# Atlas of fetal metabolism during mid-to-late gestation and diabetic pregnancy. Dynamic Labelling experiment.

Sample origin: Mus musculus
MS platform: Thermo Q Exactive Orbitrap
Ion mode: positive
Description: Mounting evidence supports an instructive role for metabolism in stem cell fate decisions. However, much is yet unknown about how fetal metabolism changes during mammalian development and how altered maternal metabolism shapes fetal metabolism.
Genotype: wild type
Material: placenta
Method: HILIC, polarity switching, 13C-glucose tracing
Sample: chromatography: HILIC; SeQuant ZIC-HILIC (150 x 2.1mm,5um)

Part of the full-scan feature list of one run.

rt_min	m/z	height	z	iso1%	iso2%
13.80	177.127	3.9e3	-	-	-
13.80	545.997	3.5e3	-	-	-
13.80	346.981	3.5e3	-	-	-
13.80	168.138	3.4e3	-	-	-
13.80	412.888	3.2e3	-	-	-
13.80	365.104	3.2e3	-	-	-
13.80	152.107	2.9e3	-	-	-
13.85	352.920	2.1e4	-	-	-
13.85	375.936	1.3e4	-	-	-
13.85	277.957	4.0e3	-	-	-
13.85	104.082	3.9e3	-	-	-
13.85	556.852	3.5e3	-	-	-
13.91	332.184	2.8e3	-	-	-
13.91	99.081	2.7e3	-	-	-
13.91	278.201	2.6e3	-	-	-
13.97	115.964	8.5e3	-	-	-
13.97	113.096	3.7e3	-	-	-
13.97	221.017	3.5e3	-	-	-
13.97	279.101	3.2e3	-	-	-
13.97	186.149	3.2e3	-	-	-
13.97	176.092	2.9e3	-	-	-
13.97	155.081	2.6e3	-	-	-
14.03	390.876	6.5e3	-	-	-
14.03	710.218	5.1e3	-	-	-
14.03	250.994	4.3e3	-	-	-
14.03	314.178	3.1e3	-	-	-
14.03	98.984	2.8e3	-	-	-
14.08	452.879	1.5e4	-	-	-
14.08	174.001	1.2e4	-	-	-
14.08	621.318	4.3e3	-	-	-
14.08	312.944	3.8e3	-	-	-
14.08	320.872	3.5e3	-	-	-
14.08	224.127	3.2e3	-	-	-
14.08	130.123	2.4e3	-	-	-
14.14	351.936	1.8e4	1	16	-
14.14	256.983	9.4e3	-	-	-
14.14	317.941	4.3e3	-	-	-
14.14	118.082	3.2e3	-	-	-
14.14	334.960	3.2e3	-	-	-
14.20	297.960	1.2e4	-	-	-
14.20	197.017	1.2e4	-	-	-
14.20	256.933	5.4e3	-	-	-
14.20	326.880	4.3e3	-	-	-
14.20	183.138	3.2e3	-	-	-
14.20	228.006	2.8e3	-	-	-
14.26	198.001	1.7e4	-	-	-
14.26	257.967	1.3e4	-	-	-
14.26	273.959	8.3e3	-	-	-
14.26	335.944	4.1e3	-	-	-
14.31	274.943	2.4e4	-	-	-
14.31	438.840	1.2e4	-	-	-
14.31	274.993	7.7e3	-	-	-
14.31	116.082	5.4e3	-	-	-
14.31	200.164	3.7e3	-	-	-
14.31	87.044	3.0e3	-	-	-
14.31	194.137	2.7e3	-	-	-
14.37	374.902	3.9e4	1	15	8
14.37	404.858	7.7e3	-	-	-
14.37	90.111	4.2e3	-	-	-
14.37	353.920	4.0e3	-	-	-
14.37	496.868	2.8e3	-	-	-
14.37	275.943	2.6e3	-	-	-
14.43	160.901	6.5e3	-	-	-
14.43	196.080	4.1e3	-	-	-
14.43	243.936	4.0e3	-	-	-
14.43	188.128	3.3e3	-	-	-
14.43	185.117	3.2e3	-	-	-
14.43	143.070	3.0e3	-	-	-
14.43	171.101	2.7e3	-	-	-
14.48	244.932	1.5e4	-	-	-
14.48	219.983	5.7e3	-	-	-
14.48	460.822	5.1e3	-	-	-
14.48	426.839	3.1e3	-	-	-
14.48	123.964	3.0e3	-	-	-
14.48	151.086	3.0e3	-	-	-
14.54	202.068	1.1e4	-	-	-
14.54	73.085	9.3e3	-	-	-
14.54	196.967	7.8e3	-	-	-
14.54	344.891	7.6e3	-	-	-
14.54	300.884	7.3e3	-	-	-
14.54	240.918	4.8e3	-	-	-
14.54	212.127	4.1e3	-	-	-
14.54	621.442	3.9e3	-	-	-
14.54	322.866	3.7e3	-	-	-
14.54	264.889	3.5e3	-	-	-
14.54	202.885	3.5e3	-	-	-
14.54	209.154	3.2e3	-	-	-
14.54	171.120	2.5e3	-	-	-
14.60	296.925	2.8e4	-	-	-
14.60	266.914	1.6e4	-	-	-
14.60	422.865	7.9e3	-	-	-
14.60	360.863	7.4e3	-	-	-
14.60	110.097	5.7e3	-	-	-
14.60	164.920	4.5e3	-	-	-
14.60	306.907	4.5e3	-	-	-
14.60	141.138	4.4e3	-	-	-
14.60	265.918	4.2e3	-	-	-
14.60	354.209	3.5e3	-	-	-
14.60	207.972	3.5e3	-	-	-
14.60	255.068	2.7e3	-	-	-
14.65	158.165	9.7e4	1	10	-
14.65	164.930	3.9e4	-	-	-
14.65	186.912	3.0e4	-	-	-
14.65	202.933	1.0e4	-	-	-
14.65	362.022	9.9e3	-	-	-
14.65	400.856	8.8e3	-	-	-
14.65	378.874	8.6e3	-	-	-
14.65	366.873	8.4e3	-	-	-
14.65	444.847	6.2e3	-	-	-
14.65	422.838	5.6e3	-	-	-
14.65	466.828	3.9e3	-	-	-
14.65	204.922	3.8e3	-	-	-
14.65	89.071	3.7e3	-	-	-
14.65	382.845	3.2e3	-	-	-
14.65	242.878	3.0e3	-	-	-
14.71	362.897	8.3e3	-	-	-
14.71	292.875	7.7e3	-	-	-
14.71	322.878	7.4e3	-	-	-
14.71	113.090	3.3e3	-	-	-
14.76	89.108	6.8e4	-	-	-
14.76	226.904	2.6e4	-	-	-
14.76	218.948	1.8e4	-	-	-
14.76	332.868	1.3e4	-	-	-
14.76	398.839	9.7e3	-	-	-
14.76	317.996	9.2e3	-	-	-
14.76	212.081	9.1e3	-	-	-
14.76	300.897	8.9e3	-	-	-
14.76	423.960	6.4e3	-	-	-
14.76	402.015	6.2e3	-	-	-
14.76	482.821	5.2e3	-	-	-
14.76	115.123	4.7e3	-	-	-
14.76	472.835	4.4e3	-	-	-
14.76	572.791	4.0e3	-	-	-
14.76	550.811	3.8e3	-	-	-
14.76	304.881	2.4e3	-	-	-
14.82	266.896	1.5e4	-	-	-
14.82	584.802	5.3e3	-	-	-
14.82	573.950	4.8e3	-	-	-
14.82	488.809	4.4e3	-	-	-
14.82	288.896	4.0e3	-	-	-
14.82	124.097	2.6e3	-	-	-
14.88	357.989	1.1e4	-	-	-
14.88	183.138	3.9e3	-	-	-
14.88	284.920	3.6e3	-	-	-
14.88	224.128	2.9e3	-	-	-
14.88	552.388	2.7e3	-	-	-
14.93	467.987	5.8e3	-	-	-
14.93	212.111	5.1e3	-	-	-
14.93	494.814	4.5e3	-	-	-
14.93	393.443	4.4e3	-	-	-
14.93	500.823	3.8e3	-	-	-
14.93	138.091	3.7e3	-	-	-
14.93	528.801	3.0e3	-	-	-
14.93	96.045	2.7e3	-	-	-
14.98	446.425	5.2e3	-	-	-
14.98	507.979	4.9e3	-	-	-
14.98	578.800	4.7e3	-	-	-
14.98	351.452	4.7e3	-	-	-
14.98	135.076	3.9e3	-	-	-
14.98	418.855	3.6e3	-	-	-
14.98	151.086	3.3e3	-	-	-
15.04	240.930	6.3e3	-	-	-
15.04	674.746	6.1e3	-	-	-
15.04	388.851	5.9e3	-	-	-
15.04	600.779	3.8e3	-	-	-
15.09	290.883	3.6e4	-	-	-
15.09	396.847	1.7e4	-	-	-
15.09	462.819	1.4e4	-	-	-
15.09	502.811	9.1e3	-	-	-
15.09	608.775	6.9e3	-	-	-
15.09	412.869	4.2e3	-	-	-
15.09	588.785	4.1e3	-	-	-
15.15	212.081	1.1e4	-	-	-
15.15	546.801	4.5e3	-	-	-
15.15	125.060	4.0e3	-	-	-
15.20	356.855	2.3e4	-	-	-
15.20	568.783	1.1e4	-	-	-
15.20	234.912	4.8e3	-	-	-
15.20	630.783	3.6e3	-	-	-
15.20	228.123	3.3e3	-	-	-
15.26	286.927	1.3e4	-	-	-
15.26	112.108	8.7e3	-	-	-
15.26	404.434	6.0e3	-	-	-
15.26	454.832	4.1e3	-	-	-
15.26	195.138	3.3e3	-	-	-
15.32	88.076	9.5e4	-	-	-
15.32	95.061	8.3e4	-	-	-
15.32	378.904	5.5e3	-	-	-
15.32	216.066	5.3e3	-	-	-
15.32	418.871	5.2e3	-	-	-
15.32	690.764	4.4e3	-	-	-
15.32	484.841	4.3e3	-	-	-
15.32	116.107	4.0e3	-	-	-
15.32	656.775	3.3e3	-	-	-
15.32	202.946	3.0e3	-	-	-
15.37	625.784	1.8e4	-	-	-
15.37	954.683	9.5e3	-	-	-
15.37	990.755	8.2e3	-	-	-
15.37	572.821	5.7e3	-	-	-
15.37	890.704	5.5e3	-	-	-
15.37	234.072	5.2e3	-	-	-
15.37	238.179	4.5e3	-	-	-
15.37	118.069	3.9e3	-	-	-
15.43	541.818	5.0e4	-	-	-
15.43	720.773	4.7e4	1	10	-
15.43	466.841	4.1e4	-	-	-
15.43	804.757	3.9e4	1	12	-
15.43	583.809	3.2e4	-	-	-
15.43	742.755	3.0e4	-	-	-
15.43	603.819	2.5e4	-	-	-
15.43	760.791	2.0e4	-	-	-
15.43	550.836	1.7e4	-	-	-
15.43	711.754	1.7e4	-	-	-
15.43	700.765	1.5e4	-	-	-
15.43	634.819	1.5e4	-	-	-
15.43	897.755	1.1e4	-	-	-
15.43	466.855	1.0e4	-	-	-
15.43	146.165	9.8e3	-	-	-
15.43	950.738	9.4e3	-	-	-
15.43	539.846	9.3e3	-	-	-
15.43	791.792	8.8e3	-	-	-
15.43	968.773	8.7e3	-	-	-
15.43	250.177	6.8e3	-	-	-
15.43	731.761	6.8e3	-	-	-
15.43	445.118	4.6e3	-	-	-
15.43	590.805	4.3e3	-	-	-
15.43	113.096	3.6e3	-	-	-
15.43	83.086	3.6e3	-	-	-
15.48	530.828	9.6e4	1	7	-
15.48	592.801	9.4e4	1	9	28
15.48	614.810	7.6e4	1	8	-
15.48	508.846	7.5e4	1	9	-
15.48	636.791	7.1e4	1	7	-
15.48	166.975	7.0e4	-	-	-
15.48	676.810	5.3e4	-	-	-
15.48	698.791	5.0e4	1	12	-
15.48	764.737	5.0e4	-	-	-
15.48	486.863	4.7e4	-	-	-
15.48	499.827	4.5e4	-	-	-
15.48	782.774	3.9e4	-	-	-
15.48	358.892	3.6e4	-	-	-
15.48	405.198	3.3e4	1	23	-
15.48	826.738	3.2e4	-	-	-
15.48	140.971	3.2e4	-	-	-
15.48	252.025	2.8e4	-	-	-
15.48	464.882	2.5e4	-	-	-
15.48	656.801	2.4e4	-	-	-
15.48	420.866	2.3e4	-	-	-
15.48	762.765	2.1e4	-	-	-
15.48	709.783	2.0e4	-	-	-
15.48	393.863	2.0e4	-	-	-
15.48	632.846	2.0e4	-	-	-
15.48	645.810	1.9e4	-	-	-
15.48	844.773	1.8e4	-	-	-
15.48	729.791	1.8e4	-	-	-
15.48	296.051	1.8e4	-	-	-
15.48	928.757	1.8e4	-	-	-
15.48	687.801	1.8e4	-	-	-
15.48	625.801	1.6e4	-	-	-
15.48	793.764	1.6e4	-	-	-
15.48	477.846	1.6e4	-	-	-
15.48	740.783	1.5e4	-	-	-
15.48	581.837	1.5e4	-	-	-
15.48	572.802	1.5e4	-	-	-
15.48	866.757	1.4e4	-	-	-
15.48	870.701	1.4e4	-	-	-
15.48	256.058	1.3e4	-	-	-
15.48	802.782	1.3e4	-	-	-
15.48	824.764	1.2e4	-	-	-
15.48	877.746	1.1e4	-	-	-
15.48	707.809	1.1e4	-	-	-
15.48	398.884	1.1e4	-	-	-
15.48	795.737	1.0e4	-	-	-
15.48	910.722	1.0e4	-	-	-
15.48	678.779	1.0e4	-	-	-
15.48	815.745	9.4e3	-	-	-
15.48	932.701	9.3e3	-	-	-
15.48	886.764	8.7e3	-	-	-
15.48	800.809	8.6e3	-	-	-
15.48	822.739	8.1e3	-	-	-
15.48	375.188	7.5e3	-	-	-
15.48	542.319	7.4e3	-	-	-
15.48	162.953	7.3e3	-	-	-
15.48	846.745	7.2e3	-	-	-
15.48	753.747	7.2e3	-	-	-
15.48	817.717	6.5e3	-	-	-
15.48	73.065	4.0e3	-	-	-
15.54	128.959	1.0e5	-	-	-
15.54	252.928	8.5e4	-	-	-
15.54	296.917	7.0e4	-	-	-
15.54	592.827	7.0e4	1	9	-
15.54	128.947	5.9e4	-	-	-
15.54	314.902	5.5e4	-	-	-
15.54	570.846	5.4e4	-	-	-
15.54	654.828	3.8e4	-	-	-
15.54	698.764	3.8e4	-	-	-
15.54	435.854	3.5e4	-	-	-
15.54	605.791	3.4e4	-	-	-
15.54	128.946	3.1e4	-	-	-
15.54	519.838	3.0e4	-	-	-
15.54	316.187	2.9e4	1	18	-
15.54	561.827	2.9e4	-	-	-
15.54	128.961	2.8e4	-	-	-
15.54	180.964	2.5e4	-	-	-
15.54	667.792	2.5e4	-	-	-
15.54	354.894	2.1e4	-	-	-
15.54	906.775	2.0e4	-	-	-
15.54	738.810	2.0e4	-	-	-
15.54	822.792	1.9e4	-	-	-
15.54	413.859	1.8e4	-	-	-
15.54	751.774	1.8e4	-	-	-
15.54	548.864	1.6e4	-	-	-
15.54	718.801	1.3e4	-	-	-
15.54	771.783	1.3e4	-	-	-
15.54	212.936	1.3e4	-	-	-
15.54	888.739	1.3e4	-	-	-
15.54	716.828	1.3e4	-	-	-
15.54	665.819	1.3e4	-	-	-
15.54	848.719	1.3e4	-	-	-
15.54	623.828	1.2e4	-	-	-
15.54	689.773	1.1e4	-	-	-
15.54	813.774	1.1e4	-	-	-
15.54	773.754	1.1e4	-	-	-
15.54	833.781	9.1e3	-	-	-
15.54	855.764	9.1e3	-	-	-
15.54	859.709	8.7e3	-	-	-
15.54	837.727	8.0e3	-	-	-
15.54	835.754	7.8e3	-	-	-
15.54	884.791	7.5e3	-	-	-
15.54	447.346	7.0e3	-	-	-
15.54	127.050	6.3e3	-	-	-
15.54	131.081	6.2e3	-	-	-
15.54	335.125	5.9e3	-	-	-
15.54	272.914	5.6e3	-	-	-
15.54	939.746	5.1e3	-	-	-
15.54	206.943	5.0e3	-	-	-
15.60	112.980	4.8e4	-	-	-
15.60	258.936	2.1e4	-	-	-
15.65	228.006	1.9e4	-	-	-
15.65	324.907	1.7e4	-	-	-
15.65	364.900	1.4e4	-	-	-
15.65	182.949	6.4e3	-	-	-
15.65	129.127	5.4e3	-	-	-
15.71	356.855	9.6e4	-	-	-
15.71	396.847	7.5e4	-	-	-
15.71	184.920	5.8e4	-	-	-
15.71	86.909	4.2e4	-	-	-
15.78	322.831	7.5e4	-	-	-
15.78	200.893	6.1e4	-	-	-
15.83	78.956	1.0e5	-	-	-
15.83	282.839	9.4e4	-	-	-
15.83	422.749	1.1e4	-	-	-
15.83	80.954	9.1e3	-	-	-
15.83	112.108	6.9e3	-	-	-
15.88	138.919	9.1e4	-	-	-
15.88	560.725	1.9e4	-	-	-
15.88	538.678	1.1e4	-	-	-
15.88	738.591	1.0e4	-	-	-
15.88	674.591	8.8e3	-	-	-
15.88	660.681	8.3e3	-	-	-
15.88	614.625	8.1e3	-	-	-
15.88	562.723	8.1e3	-	-	-
15.88	760.636	7.7e3	-	-	-
15.88	898.547	6.0e3	-	-	-
15.88	496.686	4.9e3	-	-	-
15.88	266.151	4.2e3	-	-	-
15.88	124.097	2.7e3	-	-	-
15.94	414.743	9.7e4	-	-	-
15.94	354.779	9.2e4	-	-	-
15.94	198.922	8.7e4	-	-	-
15.94	372.751	8.0e4	-	-	-
15.94	376.787	7.1e4	-	-	-
15.94	300.811	6.3e4	-	-	-
15.94	452.698	6.2e4	-	-	-
15.94	576.699	4.7e4	-	-	-
15.94	454.696	4.3e4	-	-	-
15.94	332.161	4.1e4	1	19	-
15.94	436.725	4.0e4	-	-	-
15.94	552.654	4.0e4	1	26	53
15.94	416.740	3.8e4	-	-	-
15.94	614.654	3.8e4	-	-	-
15.94	356.777	3.4e4	-	-	-
15.94	476.743	3.3e4	-	-	-
15.94	278.829	3.3e4	-	-	-
15.94	398.769	3.3e4	-	-	-
15.94	590.610	3.2e4	-	-	-
15.94	516.697	3.0e4	-	-	-
15.94	218.865	2.8e4	-	-	-
15.94	318.783	2.7e4	-	-	-
15.94	498.725	2.5e4	-	-	-
15.94	676.654	2.5e4	-	-	-
15.94	578.697	2.4e4	-	-	-
15.94	536.680	2.4e4	-	-	-
15.94	378.784	2.3e4	-	-	-
15.94	438.723	2.1e4	-	-	-
15.94	714.610	2.1e4	-	-	-
15.94	492.691	2.0e4	-	-	-
15.94	98.926	1.7e4	-	-	-
15.94	510.663	1.6e4	-	-	-
15.94	374.749	1.5e4	-	-	-
